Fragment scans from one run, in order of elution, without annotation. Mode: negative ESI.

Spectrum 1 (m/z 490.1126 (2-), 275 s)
• 58.518[4]
• 60.791[5]
• 60.794[8]
• 65.768[4]
• 78.282[4]
• 82.453[5]
• 91.932[4]
• 97.697[4]
• 112.316[4]
• 125.872[35]
• 126.881[12]
• 141.867[10]
• 148.308[4]
• 155.883[4]
• 157.863[6]
• 160.842[9]
• 162.839[100]
• 215.552[14]
• 215.578[35]
• 233.190[4]
• 381.106[84]
• 431.105[10]
• 454.138[9]
• 470.006[4]

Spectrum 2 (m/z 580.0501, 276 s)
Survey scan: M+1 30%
• 60.932[1]
• 101.863[1]
• 215.102[1]
• 215.132[1]
• 215.162[6]
• 215.199[2]
• 277.925[1]
• 301.702[2]
• 345.816[1]
• 353.780[1]
• 367.035[8]
• 372.867[1]
• 435.317[1]
• 491.043[1]
• 551.128[1]
• 559.034[2]
• 560.044[2]
• 580.050[100]

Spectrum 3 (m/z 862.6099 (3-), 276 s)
• 219.101[100]
• 410.037[36]
• 1693.466[35]
• 2384.522[49]

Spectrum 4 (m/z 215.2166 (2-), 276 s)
• 60.926[6]
• 116.995[5]
• 122.894[5]
• 125.872[100]
• 126.880[6]
• 128.995[8]
• 153.128[5]
• 157.862[29]
• 159.043[4]
• 166.993[14]
• 167.011[3]
• 170.871[4]
• 182.859[17]
• 194.987[24]
• 195.006[6]
• 197.118[3]

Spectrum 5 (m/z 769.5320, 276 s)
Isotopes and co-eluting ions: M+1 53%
• 60.921[7]
• 60.924[13]
• 108.139[5]
• 136.087[6]
• 162.839[7]
• 255.233[100]
• 646.726[6]
• 769.537[35]

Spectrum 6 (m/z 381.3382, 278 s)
• 60.928[3]
• 96.959[6]
• 125.872[22]
• 126.880[62]
• 128.877[2]
• 154.052[4]
• 157.862[3]
• 208.074[4]
• 215.033[8]
• 215.059[10]
• 240.066[2]
• 255.232[3]
• 320.991[2]
• 340.984[5]
• 360.995[4]
• 381.338[100]

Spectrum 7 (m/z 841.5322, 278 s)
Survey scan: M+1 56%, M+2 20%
• 88.877[14]
• 88.957[16]
• 132.122[20]
• 168.140[17]
• 215.810[100]
• 215.837[96]
• 283.243[25]
• 327.234[38]
• 334.131[20]
• 338.721[17]
• 339.292[17]
• 513.294[17]
• 805.126[18]
• 841.527[53]

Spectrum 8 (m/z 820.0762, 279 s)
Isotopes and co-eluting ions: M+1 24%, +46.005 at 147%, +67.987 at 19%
• 214.804[13]
• 219.085[60]
• 436.942[15]
• 455.272[15]
• 677.934[17]
• 820.072[100]

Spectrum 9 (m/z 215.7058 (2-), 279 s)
• 125.872[100]
• 126.880[8]
• 157.863[31]
• 166.992[6]
• 170.871[4]
• 194.989[8]
• 219.104[6]

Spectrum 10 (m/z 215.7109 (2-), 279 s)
• 60.578[4]
• 125.872[100]
• 126.881[9]
• 128.995[3]
• 153.127[3]
• 157.863[29]
• 159.043[4]
• 166.992[5]
• 194.988[8]
• 218.927[10]

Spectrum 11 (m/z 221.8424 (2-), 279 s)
• 162.839[31]
• 176.836[2]
• 203.832[3]
• 204.883[1]
• 219.846[1]
• 221.842[100]

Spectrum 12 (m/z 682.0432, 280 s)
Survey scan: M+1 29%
• 56.001[3]
• 72.064[4]
• 143.011[22]
• 213.014[37]
• 239.009[6]
• 245.913[4]
• 381.920[4]
• 453.033[100]
• 650.047[10]
• 676.978[5]
• 682.042[51]

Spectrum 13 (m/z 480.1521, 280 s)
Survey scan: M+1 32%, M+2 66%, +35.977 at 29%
• 60.925[3]
• 78.958[10]
• 125.873[42]
• 126.880[17]
• 141.867[11]
• 155.883[7]
• 157.862[11]
• 168.890[5]
• 255.233[5]
• 283.265[89]
• 407.122[100]
• 480.151[3]

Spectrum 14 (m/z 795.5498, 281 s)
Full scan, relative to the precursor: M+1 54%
• 60.921[8]
• 60.924[14]
• 205.071[8]
• 213.015[10]
• 258.225[8]
• 281.249[100]
• 513.292[10]
• 702.331[13]
• 795.547[39]

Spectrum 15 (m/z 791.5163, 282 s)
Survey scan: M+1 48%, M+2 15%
• 96.959[5]
• 277.218[100]
• 513.292[9]
• 791.514[55]

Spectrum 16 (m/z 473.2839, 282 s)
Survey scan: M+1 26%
• 125.873[7]
• 129.884[2]
• 157.862[2]
• 205.159[5]
• 219.845[4]
• 245.092[2]
• 320.951[2]
• 429.107[4]
• 473.283[100]

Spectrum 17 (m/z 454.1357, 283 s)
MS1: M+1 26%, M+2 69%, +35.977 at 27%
• 125.872[46]
• 126.880[19]
• 141.867[9]
• 155.883[7]
• 157.863[10]
• 168.891[9]
• 381.106[100]
• 454.134[5]

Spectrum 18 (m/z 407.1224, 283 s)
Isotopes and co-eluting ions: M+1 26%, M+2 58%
• 125.873[22]
• 126.880[56]
• 157.862[3]
• 281.249[2]
• 326.990[2]
• 347.006[2]
• 387.023[2]
• 407.122[100]

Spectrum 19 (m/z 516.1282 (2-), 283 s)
• 53.435[6]
• 60.929[10]
• 65.307[5]
• 65.918[6]
• 99.767[5]
• 125.872[41]
• 126.880[8]
• 141.867[11]
• 155.883[9]
• 157.861[7]
• 160.842[7]
• 162.838[9]
• 215.025[63]
• 215.051[24]
• 290.588[5]
• 407.122[100]
• 480.150[15]

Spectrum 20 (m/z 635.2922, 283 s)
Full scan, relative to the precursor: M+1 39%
• 60.928[8]
• 78.958[24]
• 107.020[5]
• 122.935[5]
• 215.025[77]
• 216.867[5]
• 367.170[23]
• 635.292[100]

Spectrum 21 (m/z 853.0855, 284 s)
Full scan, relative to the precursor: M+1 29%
• 76.914[14]
• 213.015[19]
• 218.983[58]
• 389.725[15]
• 633.586[15]
• 853.087[100]

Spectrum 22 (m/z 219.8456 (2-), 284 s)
• 129.866[1]
• 160.842[11]
• 184.876[1]
• 201.835[3]
• 201.879[1]
• 202.886[2]
• 215.615[1]
• 215.641[2]
• 219.845[100]

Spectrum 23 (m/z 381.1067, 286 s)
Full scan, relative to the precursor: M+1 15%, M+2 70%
• 60.925[2]
• 96.959[5]
• 125.872[21]
• 126.880[59]
• 154.052[3]
• 157.861[3]
• 208.074[3]
• 240.063[3]
• 255.231[2]
• 300.989[2]
• 340.981[6]
• 360.994[3]
• 381.103[100]

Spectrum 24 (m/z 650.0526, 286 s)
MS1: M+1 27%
• 201.996[3]
• 213.014[16]
• 240.823[4]
• 277.882[3]
• 350.140[4]
• 367.018[6]
• 435.023[11]
• 436.031[7]
• 650.051[100]

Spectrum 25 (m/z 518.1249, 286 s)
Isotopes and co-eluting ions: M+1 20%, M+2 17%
• 57.903[3]
• 125.872[20]
• 126.880[8]
• 127.869[34]
• 128.878[11]
• 141.867[5]
• 143.864[13]
• 157.863[5]
• 157.880[7]
• 159.859[11]
• 160.842[5]
• 161.875[4]
• 168.891[5]
• 170.888[7]
• 223.752[4]
• 301.701[6]
• 378.084[5]
• 407.122[58]
• 409.119[100]
• 480.152[6]
• 482.149[13]

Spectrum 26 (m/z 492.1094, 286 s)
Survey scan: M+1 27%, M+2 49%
• 125.872[6]
• 127.869[11]
• 128.877[4]
• 160.842[4]
• 162.839[100]
• 164.836[6]
• 182.933[4]
• 202.887[4]
• 220.854[24]
• 375.159[5]
• 381.107[14]
• 383.104[25]
• 456.134[16]

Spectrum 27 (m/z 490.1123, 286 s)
• 125.872[17]
• 126.880[6]
• 148.909[4]
• 157.862[4]
• 160.842[100]
• 162.839[18]
• 180.936[13]
• 373.161[16]
• 381.106[38]
• 417.155[6]
• 454.134[6]

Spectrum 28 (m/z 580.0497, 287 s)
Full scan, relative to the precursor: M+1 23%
• 78.958[1]
• 86.112[1]
• 116.090[1]
• 168.822[1]
• 186.233[1]
• 215.890[9]
• 269.933[1]
• 367.035[9]
• 471.026[1]
• 491.049[1]
• 559.035[2]
• 560.045[3]
• 580.050[100]

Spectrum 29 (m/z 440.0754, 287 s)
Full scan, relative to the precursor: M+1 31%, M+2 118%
• 160.842[100]
• 162.838[3]
• 405.106[4]
• 440.075[27]

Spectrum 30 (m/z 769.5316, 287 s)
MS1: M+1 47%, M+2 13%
• 54.953[4]
• 60.924[9]
• 96.960[4]
• 128.031[5]
• 170.058[4]
• 171.896[5]
• 255.233[100]
• 423.865[5]
• 513.290[11]
• 701.420[10]
• 769.532[47]

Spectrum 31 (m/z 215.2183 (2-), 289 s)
• 60.927[6]
• 61.987[4]
• 116.995[4]
• 122.893[3]
• 125.872[100]
• 126.880[10]
• 128.995[8]
• 153.128[8]
• 157.863[29]
• 159.042[4]
• 166.992[13]
• 175.001[4]
• 182.859[32]
• 194.987[26]
• 195.006[5]
• 197.118[4]

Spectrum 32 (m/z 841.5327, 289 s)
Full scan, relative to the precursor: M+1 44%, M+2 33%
• 133.888[8]
• 215.825[100]
• 283.244[14]
• 327.231[15]
• 429.013[8]
• 667.973[10]
• 817.410[11]
• 841.530[35]

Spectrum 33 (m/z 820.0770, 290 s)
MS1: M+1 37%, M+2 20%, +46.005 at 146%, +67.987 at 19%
• 67.894[16]
• 186.873[16]
• 218.938[71]
• 267.898[18]
• 356.090[16]
• 820.076[100]

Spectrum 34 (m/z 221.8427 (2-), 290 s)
• 162.839[35]
• 176.836[2]
• 203.832[2]
• 204.884[1]
• 217.729[2]
• 221.842[100]

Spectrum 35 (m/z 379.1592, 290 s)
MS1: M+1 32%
• 84.938[8]
• 99.925[79]
• 100.933[21]
• 115.920[28]
• 116.928[100]
• 123.877[5]
• 124.885[15]
• 164.992[4]
• 218.159[21]
• 298.993[5]
• 301.702[4]
• 338.991[11]
• 358.993[13]
• 379.160[56]

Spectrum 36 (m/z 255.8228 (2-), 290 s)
• 219.845[100]

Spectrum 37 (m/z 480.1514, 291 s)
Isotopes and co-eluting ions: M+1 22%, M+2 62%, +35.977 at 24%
• 78.958[5]
• 125.872[51]
• 126.880[18]
• 140.011[4]
• 141.867[10]
• 155.884[6]
• 157.863[6]
• 168.891[8]
• 196.038[8]
• 283.265[93]
• 407.122[100]
• 480.153[4]

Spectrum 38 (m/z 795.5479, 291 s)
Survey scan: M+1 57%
• 96.960[5]
• 178.224[3]
• 213.015[4]
• 281.249[100]
• 281.284[6]
• 513.288[10]
• 620.102[4]
• 795.550[37]

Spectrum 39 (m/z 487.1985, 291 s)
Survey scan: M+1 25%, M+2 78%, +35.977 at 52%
• 60.928[3]
• 73.040[17]
• 125.872[49]
• 126.880[22]
• 141.868[6]
• 155.883[7]
• 157.863[12]
• 160.842[4]
• 168.891[5]
• 259.106[22]
• 414.166[100]

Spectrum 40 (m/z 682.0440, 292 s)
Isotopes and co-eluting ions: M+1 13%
• 130.899[5]
• 143.010[23]
• 213.015[37]
• 218.114[23]
• 221.236[4]
• 394.475[4]
• 452.033[5]
• 453.034[100]
• 573.479[4]
• 650.046[12]
• 682.042[45]

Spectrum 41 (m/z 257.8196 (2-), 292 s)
• 219.845[47]
• 221.842[100]

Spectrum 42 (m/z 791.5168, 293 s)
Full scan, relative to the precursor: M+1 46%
• 63.026[4]
• 79.926[4]
• 167.026[4]
• 216.261[13]
• 277.217[100]
• 513.285[10]
• 676.801[4]
• 791.518[56]

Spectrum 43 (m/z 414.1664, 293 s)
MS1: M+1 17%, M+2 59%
• 125.872[21]
• 126.880[51]
• 157.863[3]
• 160.842[10]
• 288.294[2]
• 414.166[100]

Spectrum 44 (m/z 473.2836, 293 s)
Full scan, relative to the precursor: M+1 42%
• 60.928[2]
• 60.931[2]
• 160.841[4]
• 169.957[2]
• 191.871[2]
• 205.159[5]
• 412.986[2]
• 415.769[2]
• 432.996[3]
• 439.259[2]
• 473.284[100]

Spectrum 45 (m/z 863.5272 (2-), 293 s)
• 209.451[36]
• 301.655[75]
• 418.583[32]
• 435.017[100]
• 650.044[35]
• 701.963[42]
• 702.089[38]
• 962.596[34]
• 1396.371[37]
• 1509.710[41]

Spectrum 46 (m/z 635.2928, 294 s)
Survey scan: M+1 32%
• 78.958[22]
• 216.159[6]
• 216.185[8]
• 267.117[2]
• 337.160[2]
• 367.169[20]
• 635.293[100]

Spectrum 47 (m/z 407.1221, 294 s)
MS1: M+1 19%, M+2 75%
• 125.872[22]
• 126.880[57]
• 127.870[2]
• 128.878[3]
• 157.863[4]
• 281.249[3]
• 407.122[100]

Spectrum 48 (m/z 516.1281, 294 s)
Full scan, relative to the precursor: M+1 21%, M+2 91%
• 125.872[40]
• 126.880[13]
• 141.867[11]
• 155.884[8]
• 157.863[12]
• 168.891[7]
• 215.801[17]
• 407.122[100]
• 480.150[14]

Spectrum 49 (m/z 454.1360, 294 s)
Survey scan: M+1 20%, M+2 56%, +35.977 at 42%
• 125.872[41]
• 126.880[18]
• 141.867[4]
• 155.883[5]
• 157.863[10]
• 168.891[7]
• 381.106[100]

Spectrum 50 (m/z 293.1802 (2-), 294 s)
• 96.959[47]
• 217.489[3]
• 252.988[2]
• 272.998[3]
• 293.180[100]

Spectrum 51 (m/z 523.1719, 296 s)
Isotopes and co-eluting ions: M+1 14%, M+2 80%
• 60.925[3]
• 60.928[5]
• 125.873[37]
• 126.880[14]
• 152.995[5]
• 155.884[7]
• 157.863[9]
• 301.708[5]
• 414.166[100]
• 487.191[11]

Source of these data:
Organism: Danio rerio
Acquired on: Thermo Q Exactive HF-X Orbitrap
Preparation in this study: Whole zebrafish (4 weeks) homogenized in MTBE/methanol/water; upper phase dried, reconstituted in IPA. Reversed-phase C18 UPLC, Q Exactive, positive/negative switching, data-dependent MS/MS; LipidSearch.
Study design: Lipidomics of skeletal muscle from zebrafish lacking Tango2, a gene mutated in human episodic rhabdomyolysis, compared with wild-type siblings. The study asks how Tango2 deficiency alters glycerolipid composition at the basal state.
This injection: time: 4 weeks; method: reversed phase C18, positive/negative switching, lipidomics; material: muscle; genotype: tango2 mutant
Dataset: Lipidomics of Tango2 Deficient and Wildtype Zebrafish Muscle Tissue
Repository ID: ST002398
